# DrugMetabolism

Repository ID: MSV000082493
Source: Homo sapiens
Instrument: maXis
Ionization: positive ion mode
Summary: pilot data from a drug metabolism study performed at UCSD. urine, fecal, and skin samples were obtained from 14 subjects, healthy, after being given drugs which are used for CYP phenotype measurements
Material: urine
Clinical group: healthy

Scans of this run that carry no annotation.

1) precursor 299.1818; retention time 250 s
- over 25%: 299.1809
- up to 25%: 107.9620; 156.9827; 163.0922; 169.0860; 243.1571; 253.1803; 256.9783; 257.9838; 259.2539; 269.2495; 292.8510

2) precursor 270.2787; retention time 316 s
- over 25%: 270.2779
- up to 25%: 115.0683; 133.9815; 134.9989; 158.1531; 162.8990; 186.1472; 189.9494; 250.9844; 253.2095

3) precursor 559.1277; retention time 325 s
- over 25%: 559.1328
- up to 25%: 223.0742; 224.0553; 225.0401; 227.0352; 269.0037; 281.0005; 283.0584; 299.0834; 301.0894; 337.1172; 368.8681; 373.0963; 404.7507; 427.0409; 472.9615; 499.0378; 556.2635

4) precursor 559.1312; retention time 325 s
- over 25%: 559.1315
- up to 25%: 185.0827; 197.0761; 223.0610; 225.0615; 283.0711; 299.0833; 300.0545; 356.0665; 357.0627; 358.0814; 359.0708; 372.1055; 373.0941; 374.1014; 398.0519; 516.3761; 543.4764

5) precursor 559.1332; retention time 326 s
- over 25%: 559.1302
- up to 25%: 143.0500; 223.0630; 224.0646; 225.0610; 283.0504; 298.0986; 299.0850; 301.0661; 351.0082; 357.0681; 358.0645; 372.1030; 373.0942; 374.0955; 408.9218; 429.5100; 557.4519

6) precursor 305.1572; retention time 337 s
- over 25%: 305.1555
- up to 25%: 184.9380; 206.0014; 234.9226; 236.8857; 245.8857; 252.8309; 260.9887; 262.8208; 280.9080; 283.8754; 289.1332; 299.1404

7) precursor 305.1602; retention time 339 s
- over 25%: 305.1562
- up to 25%: 118.9714; 163.9114; 167.9870; 170.9535; 176.9523; 219.8799; 233.9006; 246.8737; 252.9063; 262.8414; 262.8820; 271.1714; 280.8492; 280.9030; 282.9058; 298.0240; 303.1865

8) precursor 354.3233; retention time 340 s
- over 25%: 331.3048; 332.3060; 354.3212
- up to 25%: 76.9833; 102.0353; 117.0686; 129.0726; 131.0806; 139.0725; 186.0630; 193.1253; 295.2826; 313.2931; 314.2962; 332.2161; 333.3001; 335.1066; 349.9471

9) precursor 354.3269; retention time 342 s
- over 25%: 313.2954; 331.3038; 332.3099
- up to 25%: 83.0742; 85.0415; 95.0100; 121.0653; 147.0728; 159.1107; 167.1450; 167.1785; 169.1407; 204.1945; 235.1280; 235.2507; 269.1377; 295.2854; 296.2849

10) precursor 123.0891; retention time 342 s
- over 25%: 123.0893
- up to 25%: 83.0537; 94.8937; 97.0716

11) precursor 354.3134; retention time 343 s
- over 25%: 313.2897; 331.3015
- up to 25%: 76.9979; 111.1121; 127.1413; 142.1068; 256.9122; 257.2300; 258.1490; 278.1017; 295.2758; 296.2760; 297.2327; 302.9029; 311.3040; 332.3080; 346.3091; 349.3129

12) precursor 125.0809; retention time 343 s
- over 25%: 102.9503; 115.9525; 116.9709

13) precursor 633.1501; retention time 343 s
- over 25%: 633.1511
- up to 25%: 208.0318; 213.0565; 223.0809; 224.0660; 224.0905; 225.0612; 267.0071; 287.0104; 299.0631; 301.0605; 356.0695; 357.0714; 371.1076; 372.0983; 373.0981; 446.1325; 447.1222

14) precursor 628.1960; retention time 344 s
- over 25%: 223.0647; 297.0836; 299.0608; 355.0681; 356.0699; 371.1006; 372.1035; 625.0415
- up to 25%: 225.0363; 283.0282; 285.0037; 300.0607; 357.0701; 373.0970; 429.0886; 445.1294; 446.1204; 447.1221

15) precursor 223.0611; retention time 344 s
- over 25%: 155.9695; 200.9710; 223.0598
- up to 25%: 132.9538; 135.1115; 135.9733; 153.9481; 159.9409; 182.9574; 201.9409; 207.0382; 209.0061; 210.0166

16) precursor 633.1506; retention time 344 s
- over 25%: 633.1499
- up to 25%: 169.0498; 207.0333; 223.0631; 224.0605; 287.0056; 297.0821; 299.0682; 301.0651; 355.0717; 356.0663; 357.0690; 371.1047; 372.1070; 372.8049; 373.1022; 432.0902; 447.1146

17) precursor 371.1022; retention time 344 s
- over 25%: 285.0117; 331.3053; 355.0678
- up to 25%: 76.9985; 95.0134; 100.0699; 206.9906; 230.1193; 267.9967; 271.0005; 286.0114; 308.0379; 311.9915; 313.2939; 339.0413; 356.0708; 357.0188; 369.1883

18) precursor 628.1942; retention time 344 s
- over 25%: 223.0640; 355.0698; 371.1013; 372.1010
- up to 25%: 224.0648; 225.0395; 281.0534; 297.0820; 299.0602; 356.0717; 357.0700; 359.0292; 373.0982; 429.0896; 430.0797; 445.1169; 446.1340; 625.0266

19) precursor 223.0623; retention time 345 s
- over 25%: 200.9727; 223.0637
- up to 25%: 125.0667; 127.0528; 130.9733; 135.1081; 155.9719; 161.9595; 170.9615; 171.9609; 182.9607; 187.9444; 207.0214; 208.0276

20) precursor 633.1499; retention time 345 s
- over 25%: 633.1495
- up to 25%: 223.0627; 268.8236; 284.9966; 299.0613; 309.1977; 341.2165; 357.0663; 357.3927; 359.0303; 361.0754; 371.0971; 372.1043; 373.1000; 374.0933; 407.0137; 415.0407; 558.6564

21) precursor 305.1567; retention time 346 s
- over 25%: 305.1610
- up to 25%: 191.8807; 216.8929; 217.8818; 220.0308; 225.8988; 238.8791; 239.8865; 244.9890; 262.8876; 264.8812; 285.1074; 303.0849; 303.2466

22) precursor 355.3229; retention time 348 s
- over 25%: 313.2911; 331.3022; 355.3217
- up to 25%: 76.9978; 99.0580; 103.0496; 111.0552; 145.0764; 147.0798; 149.1003; 295.2821; 311.2798; 314.2931; 332.3026; 333.3103; 349.3102; 353.2617; 353.2914

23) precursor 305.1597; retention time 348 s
- over 25%: 305.1552
- up to 25%: 124.0717; 127.0688; 151.9365; 162.8908; 192.9770; 217.0909; 234.8923; 236.8821; 244.8820; 246.0373; 248.9790; 260.1138; 279.0378; 280.9019; 283.9168; 285.2067; 287.1255

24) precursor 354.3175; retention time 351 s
- over 25%: 331.3022; 354.3180
- up to 25%: 95.0135; 114.0748; 117.0687; 119.0831; 131.0849; 147.0812; 161.0962; 178.9244; 251.2210; 295.2765; 313.2908; 314.2990; 332.3092; 334.7463; 349.3123; 352.2633

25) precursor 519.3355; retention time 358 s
- over 25%: 291.1192; 347.1818; 403.2415; 459.3039
- up to 25%: 210.9045; 213.0080; 235.0469; 292.1202; 341.1596; 348.1777; 403.1560; 404.2322; 412.2835; 459.9267; 460.3025; 460.3430; 461.3082; 481.2903

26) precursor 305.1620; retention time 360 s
- over 25%: 305.1576
- up to 25%: 92.9678; 198.9418; 231.1376; 232.8677; 233.8589; 236.9094; 251.8945; 254.9971; 262.8908; 267.0247; 269.0869; 269.2109; 280.9043; 282.8987; 283.0539; 298.9102; 300.9134

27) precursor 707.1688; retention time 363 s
- over 25%: 707.1687
- up to 25%: 223.0615; 225.0438; 297.0849; 299.0635; 355.0630; 356.0719; 357.0681; 365.1340; 371.1019; 372.1018; 373.0973; 374.0985; 375.1083; 431.0847; 432.0840; 446.1231; 447.1204

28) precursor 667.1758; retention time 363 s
- over 25%: 239.0923; 355.0712; 359.0314; 361.0288; 429.0907; 430.0912
- up to 25%: 167.0524; 221.0820; 225.0417; 240.0942; 285.0091; 299.0583; 343.0164; 356.0659; 360.0260; 371.1119; 421.0016; 431.0894

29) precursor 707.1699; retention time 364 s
- over 25%: 707.1688
- up to 25%: 173.0842; 223.0634; 224.0597; 225.0581; 298.0877; 299.0549; 299.0829; 357.0675; 358.0677; 365.1395; 366.1430; 371.0994; 372.1034; 373.0978; 430.0843; 446.1240; 447.1236

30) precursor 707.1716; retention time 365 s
- over 25%: 707.1664
- up to 25%: 193.9827; 225.0464; 225.0651; 271.0831; 297.0865; 302.0564; 337.1044; 342.0396; 357.0589; 372.1063; 373.1059; 374.1079; 431.1030; 433.0378; 447.1192; 508.9011; 703.4389

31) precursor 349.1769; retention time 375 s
- over 25%: 139.0468; 179.0673; 189.0992; 220.8934; 248.9670; 251.1282; 265.8704; 302.1058; 332.0810; 347.1617; 347.1951; 347.2766

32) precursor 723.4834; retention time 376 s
- over 25%: 495.2671; 607.3916; 663.4518; 664.4531; 685.4409
- up to 25%: 337.1051; 383.1429; 413.0621; 439.2066; 496.2687; 551.3317; 552.3220; 607.4713; 608.3977; 665.4561; 680.4950; 686.4458; 702.6324

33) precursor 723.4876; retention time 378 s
- over 25%: 551.3286; 607.3907; 663.4553; 664.4574; 685.4347
- up to 25%: 383.1418; 384.1479; 439.2037; 495.2680; 496.2675; 552.3303; 608.3924; 609.4050; 665.4589; 686.4349

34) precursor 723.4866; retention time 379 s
- over 25%: 607.3935; 663.4531; 664.4559
- up to 25%: 439.2044; 495.2678; 551.3284; 552.3351; 608.3928; 665.4608; 685.4360; 686.4358

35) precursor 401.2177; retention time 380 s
- over 25%: 352.6765; 353.1832; 369.0007; 378.0035
- up to 25%: 115.9602; 163.1529; 180.9732; 278.0852; 336.9951; 347.9902; 353.6796; 354.1851; 358.0016; 367.9958; 374.2137; 379.0106; 389.9580; 391.2112

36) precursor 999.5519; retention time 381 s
- over 25%: 337.1044
- up to 25%: 338.1092; 685.4363; 686.4291; 686.4528

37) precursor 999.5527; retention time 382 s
- over 25%: 337.1038; 338.1054
- up to 25%: 191.1794; 284.9937; 337.0617; 677.2686; 685.4425; 686.4354; 960.1800

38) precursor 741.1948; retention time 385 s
- over 25%: 239.0917; 299.0616; 300.0624; 359.0305; 429.0913; 503.1073; 504.1107
- up to 25%: 149.0428; 167.0520; 225.0409; 281.0492; 301.0640; 355.0717; 356.0709; 357.0692; 415.0371; 430.0886; 505.1028

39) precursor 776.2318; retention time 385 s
- over 25%: 223.0618; 299.0625; 355.0680; 356.0723; 371.1017; 372.1005; 429.0916; 445.1215
- up to 25%: 225.0406; 285.0117; 357.0689; 359.0240; 373.0764; 373.0991; 430.0957; 447.1215; 503.1122; 776.2349

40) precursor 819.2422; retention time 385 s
- over 25%: 223.0633; 297.0814; 299.0635; 355.0690; 371.1025; 372.1035; 430.0920; 445.1216; 503.1070
- up to 25%: 285.0108; 341.0161; 356.0728; 357.0581; 359.0282; 389.1177; 429.0885; 431.0891; 505.1125

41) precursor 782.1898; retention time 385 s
- over 25%: 782.1848
- up to 25%: 224.0590; 231.0006; 281.0505; 297.0837; 300.0653; 341.9976; 357.0724; 358.0762; 361.0284; 371.0994; 372.1042; 431.0753; 445.1221; 447.1238; 448.1244; 474.3151; 506.1236

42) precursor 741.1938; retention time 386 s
- over 25%: 239.0948; 299.0608; 300.0672; 355.0706; 359.0297; 415.0354; 429.0867; 503.1072; 504.1120
- up to 25%: 149.0420; 281.0500; 295.1022; 301.0614; 360.0318; 416.0363; 430.0939; 431.0863; 505.1066

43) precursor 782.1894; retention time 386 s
- over 25%: 356.0752; 372.1054; 782.1898
- up to 25%: 82.9372; 163.9871; 298.0791; 299.0687; 337.1067; 357.0776; 359.0438; 371.1022; 373.0952; 374.1062; 446.1240; 449.1200; 504.1087; 611.3002; 728.1622

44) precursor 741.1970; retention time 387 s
- over 25%: 299.0619; 301.0576; 359.0248; 415.0362; 429.0906; 503.1043
- up to 25%: 221.0842; 239.0936; 281.0549; 296.1281; 300.0634; 355.0674; 356.0751; 361.0290; 416.0390; 417.0328; 429.1300; 504.0992

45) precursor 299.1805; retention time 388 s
- over 25%: 91.0486; 111.0770; 111.1155; 175.1422; 227.0393; 233.9034; 234.9104; 235.8902; 239.1482; 241.1530; 252.8863; 256.2654; 257.9065; 275.9241; 278.8905; 279.2344; 283.1776; 297.1982

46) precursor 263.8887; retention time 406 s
- over 25%: 262.1323
- up to 25%: 116.9560; 144.0843; 175.0000; 195.0020; 210.8839; 219.1314; 230.8782; 234.8908; 235.8933; 236.8958; 239.8901; 245.0770; 246.8831; 253.9049; 256.8896; 261.1337; 263.8911

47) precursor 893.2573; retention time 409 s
- over 25%: 299.0591; 355.0711; 356.0705; 371.1010; 372.1030; 445.1176; 446.1208
- up to 25%: 223.0628; 239.0930; 297.0823; 357.0672; 359.0306; 373.0933; 429.0905; 430.0874; 431.0971; 577.1322; 816.2220

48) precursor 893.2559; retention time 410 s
- over 25%: 299.0626; 355.0699; 356.0719; 359.0291; 371.1030; 372.1029; 429.0886; 445.1201; 503.1055
- up to 25%: 167.0528; 281.0499; 285.0095; 297.0812; 300.0627; 357.0687; 373.0934; 446.1232; 504.0975

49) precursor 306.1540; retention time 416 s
- over 25%: 86.1006; 147.1222; 185.0476; 235.8928; 236.8906; 251.8878; 252.9103; 254.8991; 265.8822; 282.8946; 283.9171
- up to 25%: 89.0548; 118.9562; 193.8948; 218.1036; 269.9001; 283.8834; 301.9110

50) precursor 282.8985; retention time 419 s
- over 25%: 220.8680; 233.8948; 243.8778; 261.8925; 279.9023
- up to 25%: 126.9611; 133.0808; 145.0986; 177.1128; 182.1062; 192.8687; 194.0909; 202.8532; 215.8858; 237.0058; 241.8900; 243.8455; 265.8990

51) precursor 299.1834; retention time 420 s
- over 25%: 299.1860
- up to 25%: 159.9920; 174.9954; 178.1329; 198.1465; 203.9655; 237.1831; 239.1474; 250.9054; 253.1820; 254.1151; 256.8536; 265.1616; 280.2449; 281.2389

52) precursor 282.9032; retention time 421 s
- over 25%: 243.8774; 261.8958; 279.9020
- up to 25%: 89.0523; 148.9726; 165.0868; 176.9550; 191.8738; 210.8835; 220.8702; 231.9017; 233.9018; 238.8764; 241.8845; 252.9060; 253.9122; 256.8900; 259.9245

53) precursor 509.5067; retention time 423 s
- over 25%: 253.2559; 254.2465; 282.2750; 509.5081
- up to 25%: 97.0542; 115.9610; 185.0108; 254.2815; 271.2799; 299.3104; 336.7988; 428.0642; 438.3296; 456.0462; 462.1478; 465.1509; 489.8097; 491.5010

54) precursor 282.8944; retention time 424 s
- over 25%: 233.8986; 243.8849; 261.8949; 279.9066
- up to 25%: 133.0823; 148.9610; 192.8701; 210.8890; 213.8942; 241.8914; 244.8834; 245.0131; 251.9164; 253.9015; 256.8884; 262.8932; 277.9072; 281.0190

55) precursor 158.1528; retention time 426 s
- over 25%: 115.9604; 158.1511
- up to 25%: 74.9389; 86.0551; 116.0656; 117.9474; 119.9475; 133.9731; 135.9709; 141.9845; 148.9619

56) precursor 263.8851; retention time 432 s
- over 25%: 262.1327
- up to 25%: 147.9493; 154.9683; 166.9845; 170.9715; 191.8886; 197.9637; 203.9924; 218.8797; 220.0811; 222.8578; 236.8906; 244.8911; 246.8808; 252.8986; 253.9089; 254.8963; 258.8835

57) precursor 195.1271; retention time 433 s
- over 25%: 89.0553; 133.0822; 152.9285; 154.9334; 177.1041
- up to 25%: 107.0650; 134.0778; 135.9214; 151.0959; 153.9358; 166.1172; 169.0529; 170.9433; 173.9415; 190.9944

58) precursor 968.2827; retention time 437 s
- over 25%: 299.0619; 355.0678; 356.0745; 359.0232; 371.1001; 372.1042; 429.0881; 431.0862; 445.1173
- up to 25%: 239.0928; 281.0505; 297.0845; 357.0719; 373.1093; 430.0851; 446.1206; 503.1098; 889.2235

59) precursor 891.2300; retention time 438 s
- over 25%: 239.0963; 299.0586; 355.0716; 429.0946; 430.0818
- up to 25%: 167.0466; 221.0797; 281.0504; 282.0556; 285.0071; 300.0721; 341.0195; 357.0727; 359.0252; 360.0343; 431.0844; 503.1077; 625.0762

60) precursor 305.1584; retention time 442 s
- over 25%: 305.1575
- up to 25%: 192.8730; 207.8876; 209.8985; 218.8819; 226.8785; 234.9001; 244.8890; 250.8879; 254.9014; 259.8947; 271.9211; 280.9037; 281.8918; 282.8973; 284.8900; 298.9119; 303.1496

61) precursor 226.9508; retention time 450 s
- over 25%: 90.9705; 158.9620
- up to 25%: 91.0230; 101.0544; 114.9485; 136.9645; 143.9554; 157.9771; 159.9641; 161.9663; 166.9540; 167.1242; 184.9793; 189.1085; 199.9924; 210.1001; 211.1221; 212.0704

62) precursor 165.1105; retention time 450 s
- over 25%: 165.1117
- up to 25%: 83.0547; 84.0491; 97.0690; 111.0862; 116.9479; 120.0769; 122.0621; 124.0831; 125.0806; 126.9644; 132.0771; 136.0870; 137.0899; 148.0831; 149.0804; 150.1011; 151.0441

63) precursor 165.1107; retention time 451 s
- over 25%: 165.1130
- up to 25%: 83.0537; 84.9536; 96.0601; 97.0716; 107.0602; 115.9482; 123.0844; 124.0707; 124.0901; 125.0743; 137.1026; 142.9612; 143.9951; 148.0837; 163.0979
